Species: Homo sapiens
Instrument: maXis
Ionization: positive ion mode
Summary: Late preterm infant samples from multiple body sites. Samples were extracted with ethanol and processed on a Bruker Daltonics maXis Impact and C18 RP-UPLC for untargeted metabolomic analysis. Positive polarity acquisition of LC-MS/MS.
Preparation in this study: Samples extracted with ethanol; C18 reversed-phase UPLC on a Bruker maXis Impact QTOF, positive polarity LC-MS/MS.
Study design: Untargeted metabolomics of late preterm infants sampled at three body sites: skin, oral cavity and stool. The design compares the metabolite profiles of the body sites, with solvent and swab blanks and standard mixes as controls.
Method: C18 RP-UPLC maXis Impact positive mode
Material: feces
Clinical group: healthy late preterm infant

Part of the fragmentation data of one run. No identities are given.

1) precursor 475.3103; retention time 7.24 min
{89.061/7 133.087/9 217.127/7 223.052/8 285.173/4 303.185/13 322.230/13 322.733/5 359.212/7 377.220/5 472.304/29 472.801/15 473.348/52 475.311/100}

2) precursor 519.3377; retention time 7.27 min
{89.062/6 133.086/8 177.113/5 184.073/2 251.082/1 277.098/2 317.185/1 362.233/2 377.217/1 449.168/1 516.330/12 516.827/7 517.374/35 519.337/100}

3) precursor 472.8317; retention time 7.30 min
{89.061/70 133.087/100 144.079/37 177.114/40 192.042/18 277.097/24 289.170/21 296.192/27 303.188/14 331.171/17 333.188/28 377.213/19 381.189/16 471.326/34}

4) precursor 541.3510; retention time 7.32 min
{87.047/1 89.061/5 103.041/2 133.087/8 144.080/1 177.113/4 221.137/1 333.187/2 419.228/1 487.363/2 538.340/9 538.841/8 539.341/4 541.351/100}

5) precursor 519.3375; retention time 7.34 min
{89.061/6 133.086/7 144.079/2 177.114/3 251.079/2 333.190/3 494.315/2 516.328/12 516.829/9 517.373/73 519.336/100}

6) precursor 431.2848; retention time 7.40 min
{89.061/5 133.087/8 163.027/3 181.039/2 196.089/2 207.053/4 233.072/3 251.084/7 277.097/3 406.264/2 428.277/37 428.776/29 429.322/100 431.282/32}

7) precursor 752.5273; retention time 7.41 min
{751.524/100 752.527/40}

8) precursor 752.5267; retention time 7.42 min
{751.524/100 752.376/1 752.527/38}

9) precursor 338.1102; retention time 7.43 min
{142.160/35 183.078/32 189.045/27 207.055/64 215.023/27 227.107/36 233.072/40 251.080/94 277.094/58 280.265/33 298.275/100 318.208/33 321.125/47 338.113/66}

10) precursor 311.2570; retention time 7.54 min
{81.072/6 105.035/39 125.060/5 149.060/100 311.257/29}

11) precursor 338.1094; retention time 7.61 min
{207.058/15 233.069/28 277.097/16 338.110/100}

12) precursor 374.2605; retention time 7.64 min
{81.072/8 95.087/7 109.101/7 131.002/28 149.013/30 149.061/6 167.023/19 197.119/8 206.124/6 263.238/9 319.196/23 337.207/100 338.211/16 355.215/21}

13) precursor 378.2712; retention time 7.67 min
{89.061/66 105.071/29 133.087/95 135.120/32 147.116/43 149.059/28 161.132/28 171.118/23 195.123/54 335.169/37 339.212/24 378.272/100}

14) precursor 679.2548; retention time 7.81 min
{337.106/55 338.109/12 365.138/100 366.141/24 367.145/4 677.485/50}

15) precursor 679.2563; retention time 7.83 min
{337.106/50 338.109/8 350.261/5 350.761/4 353.268/7 365.138/100 366.141/22 367.148/3 677.483/33}

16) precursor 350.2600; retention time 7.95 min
{95.088/7 112.029/22 131.004/27 149.012/41 167.024/21 223.050/26 231.142/7 295.197/10 313.206/47 313.276/8 314.209/7 331.170/6 331.217/100 332.223/19}

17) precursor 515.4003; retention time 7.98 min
{112.030/25 131.002/12 149.013/19 223.049/33 231.145/59 240.151/18 313.207/20 331.216/37 332.222/12 350.260/100 350.762/45 351.263/14 387.245/29 405.255/14}

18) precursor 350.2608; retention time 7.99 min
{112.028/19 121.035/7 131.003/26 149.013/35 167.022/26 223.049/23 231.143/7 295.189/7 313.206/43 313.269/5 314.209/6 331.217/100 332.223/23}

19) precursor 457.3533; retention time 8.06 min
{187.152/4 193.159/4 213.165/4 331.213/4 337.204/4 355.200/4 421.348/29 422.349/11 437.343/15 438.346/8 439.362/8 440.368/4 455.356/86 457.352/100}

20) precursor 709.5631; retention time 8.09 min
{353.268/44 354.271/11 365.135/2 379.283/100 380.287/23 381.288/4}

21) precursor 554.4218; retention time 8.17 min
{112.027/10 149.011/10 167.023/8 207.132/12 223.049/10 244.153/33 339.189/8 339.226/54 339.294/8 340.225/13 357.233/18 376.277/100 376.775/48 377.278/15}

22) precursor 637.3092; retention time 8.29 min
{147.117/7 239.046/3 337.025/25 338.026/3 393.088/33 394.091/7 469.122/6 525.183/30 526.187/7 581.246/100 582.249/33 583.252/7 637.310/39}

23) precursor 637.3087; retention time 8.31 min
{147.118/9 239.047/6 295.113/3 337.025/29 338.027/3 393.088/38 394.092/5 469.119/5 525.183/33 526.187/9 581.246/100 582.250/31 583.253/5 637.310/44}

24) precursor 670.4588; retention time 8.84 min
{117.091/6 313.203/5 337.104/6 365.139/6 667.504/5 670.460/100}

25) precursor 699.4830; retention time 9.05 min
{99.080/5 117.090/8 308.295/5 337.099/8 447.297/5 505.336/7 699.481/100}

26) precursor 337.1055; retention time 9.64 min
{335.183/9 337.105/100}

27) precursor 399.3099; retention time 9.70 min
{115.963/18 116.970/10 117.959/11 133.975/7 397.296/8 399.310/100}

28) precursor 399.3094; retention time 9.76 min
{115.966/14 116.970/8 117.959/8 133.974/11 399.309/100}

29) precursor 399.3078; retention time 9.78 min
{115.965/12 116.973/9 117.961/7 133.972/6 399.310/100}

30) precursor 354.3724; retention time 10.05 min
{102.090/6 354.375/100}

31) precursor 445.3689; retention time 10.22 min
{95.084/6 137.058/6 139.075/13 165.090/11 177.029/7 179.069/8 259.035/12 287.103/5 315.098/10 333.103/6 389.170/11 417.381/8 443.293/10 443.337/100}

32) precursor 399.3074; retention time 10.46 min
{115.965/10 133.975/5 144.138/7 247.933/4 396.420/17 397.297/5 397.346/15 397.425/6 399.309/100}

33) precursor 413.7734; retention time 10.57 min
{95.082/8 97.064/8 107.085/7 109.066/7 135.118/13 149.099/10 151.074/7 163.146/9 175.113/14 186.187/9 275.273/14 410.438/7 411.364/85 411.440/100}

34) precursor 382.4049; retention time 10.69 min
{93.071/4 382.405/100}

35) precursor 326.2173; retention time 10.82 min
{115.965/27 116.973/42 215.889/23 220.868/22 228.895/36 233.900/100 235.896/36 238.879/38 243.884/24 251.913/35 256.890/44 261.894/68 263.891/31 279.905/26}

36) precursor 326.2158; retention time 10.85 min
{115.966/21 116.972/44 215.891/27 220.869/33 228.895/35 233.900/100 235.897/40 238.878/51 243.884/27 251.909/48 256.890/36 261.894/68 263.892/33 279.904/21}

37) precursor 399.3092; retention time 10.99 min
{115.963/7 147.117/4 396.424/14 397.284/5 397.420/5 399.308/100}

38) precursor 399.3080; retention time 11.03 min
{109.100/4 118.966/6 147.118/6 396.420/44 397.426/15 399.308/100}

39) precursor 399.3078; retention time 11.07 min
{81.069/7 115.963/7 338.184/4 396.419/20 397.422/9 399.310/100}

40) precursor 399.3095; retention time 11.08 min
{95.085/6 115.962/10 116.974/4 121.102/4 189.008/4 227.160/4 396.418/13 397.420/5 399.311/100}

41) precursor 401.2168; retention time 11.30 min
{115.964/11 147.116/18 191.144/9 248.070/19 264.101/12 271.111/9 324.651/10 344.668/13 345.162/10 352.679/69 353.179/28 353.680/19 354.180/15 399.309/100}

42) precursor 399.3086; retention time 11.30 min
{115.965/8 133.974/6 147.116/10 191.143/9 248.072/13 262.051/5 264.103/15 271.108/10 324.652/11 344.664/5 352.681/54 353.181/19 353.676/18 399.310/100}

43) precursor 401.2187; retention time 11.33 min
{116.970/8 147.118/15 191.142/13 246.092/7 248.075/12 264.103/21 325.152/7 344.664/8 352.680/53 353.183/28 353.679/21 354.181/10 354.671/7 399.308/100}

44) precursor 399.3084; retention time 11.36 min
{115.963/8 117.961/6 133.975/4 352.680/21 397.284/5 399.309/100}

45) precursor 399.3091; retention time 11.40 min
{115.963/10 117.959/5 147.117/4 352.676/5 399.310/100}

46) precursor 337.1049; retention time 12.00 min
{335.184/16 337.105/100}

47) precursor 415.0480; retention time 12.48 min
{105.033/35 149.060/100 150.062/12 150.984/7 168.995/8 195.010/9 212.984/15 220.987/4 230.998/7 239.002/16 240.005/5 265.016/4 281.034/5 283.025/26}
